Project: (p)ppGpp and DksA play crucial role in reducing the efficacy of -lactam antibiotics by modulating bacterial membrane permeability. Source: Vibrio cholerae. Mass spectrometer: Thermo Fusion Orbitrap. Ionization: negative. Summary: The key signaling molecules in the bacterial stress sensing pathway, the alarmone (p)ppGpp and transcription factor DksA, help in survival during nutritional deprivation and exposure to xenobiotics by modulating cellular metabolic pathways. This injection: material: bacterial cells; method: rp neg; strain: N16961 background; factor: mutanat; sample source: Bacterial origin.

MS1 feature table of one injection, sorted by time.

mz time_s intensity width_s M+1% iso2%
446.9061 533 3.4e4 158 - -
514.8934 533 2.8e4 110 - -
371.0151 533 2.7e4 64 - -
415.0213 533 2.3e4 52 - -
481.0119 533 2.3e4 91 - -
588.8980 533 2.2e4 62 - -
398.9900 533 2.0e4 50 - -
331.0027 533 1.9e4 62 - -
316.9869 533 1.8e4 59 - -
308.9164 533 1.7e4 160 - -
379.9312 533 1.7e4 107 - -
298.9965 533 1.4e4 59 - -
282.9410 533 1.2e4 69 - -
299.0325 533 7.3e3 21 - -
469.9131 535 2.7e4 121 - -
285.0168 535 1.4e4 64 - -
355.0037 535 1.3e4 34 - -
392.0051 535 1.3e4 37 - -
377.0244 535 1.2e4 18 - -
402.9850 535 9.9e3 71 - -
334.9774 535 9.4e3 46 - -
409.0306 535 9.2e3 12 - -
322.9774 536 3.0e4 25 - -
274.9924 536 2.9e4 32 - -
343.0194 536 2.8e4 36 - -
267.0063 536 2.2e4 61 - -
94.9948 536 1.9e4 57 - -
243.9563 536 1.7e4 130 - -
296.8905 536 1.7e4 55 - -
270.9812 536 1.6e4 34 - -
229.0094 536 1.3e4 14 - -
197.0031 536 1.3e4 9 - -
519.0098 536 1.2e4 36 - -
289.0280 536 1.1e4 32 - -
277.0114 536 1.1e4 34 - -
113.9260 536 8.5e3 71 - -
378.9839 536 8.0e3 18 - -
367.0198 538 2.5e4 61 - -
348.9932 538 2.1e4 62 - -
366.9837 538 1.8e4 61 - -
431.0161 538 1.7e4 62 - -
389.0253 538 1.3e4 21 - -
537.0005 538 1.1e4 18 - -
329.0231 538 9.7e3 52 - -
303.0074 540 3.2e4 68 - -
286.9923 540 2.8e4 34 - -
447.0273 540 2.5e4 52 - -
174.0020 540 2.4e4 176 - -
442.8941 540 2.4e4 82 - -
537.9006 540 2.2e4 101 - -
582.8810 540 1.9e4 96 - -
317.0230 540 1.8e4 64 - -
396.8912 540 1.1e4 62 - -
266.9864 540 9.0e3 18 - -
283.0014 542 3.4e4 55 - -
344.9963 542 3.0e4 34 - -
307.0186 542 2.9e4 32 - -
347.0136 542 2.2e4 53 - -
146.9613 542 1.8e4 34 - -
510.8815 542 1.6e4 78 - -
353.0245 542 1.6e4 55 - -
359.9929 542 1.5e4 11 - -
271.0176 542 1.3e4 48 - -
101.9336 542 1.2e4 73 - -
301.0281 542 1.1e4 11 - -
228.9029 542 1.1e4 46 - -
94.9249 542 9.9e3 57 - -
389.0055 544 3.4e4 52 - -
272.9968 544 3.4e4 45 - -
221.0820 544 2.9e4 9 - -
319.0186 544 2.5e4 37 - -
433.0480 544 2.1e4 41 - -
321.0142 544 1.6e4 34 - -
92.9278 544 1.3e4 98 - -
236.9793 544 1.2e4 9 - -
114.9897 544 1.1e4 85 - -
148.9496 544 1.0e4 231 - -
249.9640 544 9.9e3 94 - -
312.9895 545 3.4e4 14 - -
323.9095 545 2.9e4 131 - -
162.9823 545 2.8e4 11 - -
318.9985 545 2.3e4 41 - -
401.0418 545 2.1e4 43 - -
299.0124 545 2.0e4 37 - -
381.0355 545 1.3e4 43 - -
385.0307 545 1.3e4 53 - -
383.0512 545 1.1e4 27 - -
374.9067 547 3.3e4 91 - -
406.9958 547 3.2e4 59 - -
520.9104 547 3.0e4 132 - -
445.0113 547 2.3e4 66 - -
342.9836 547 2.2e4 32 - -
417.1557 547 1.9e4 16 - -
299.9193 547 1.5e4 337 - -
349.0292 547 1.4e4 55 - -
404.9806 549 2.3e4 43 - -
255.9220 549 2.0e4 139 - -
295.0018 549 1.8e4 32 - -
427.0210 549 1.4e4 55 - -
477.0379 549 1.3e4 48 - -
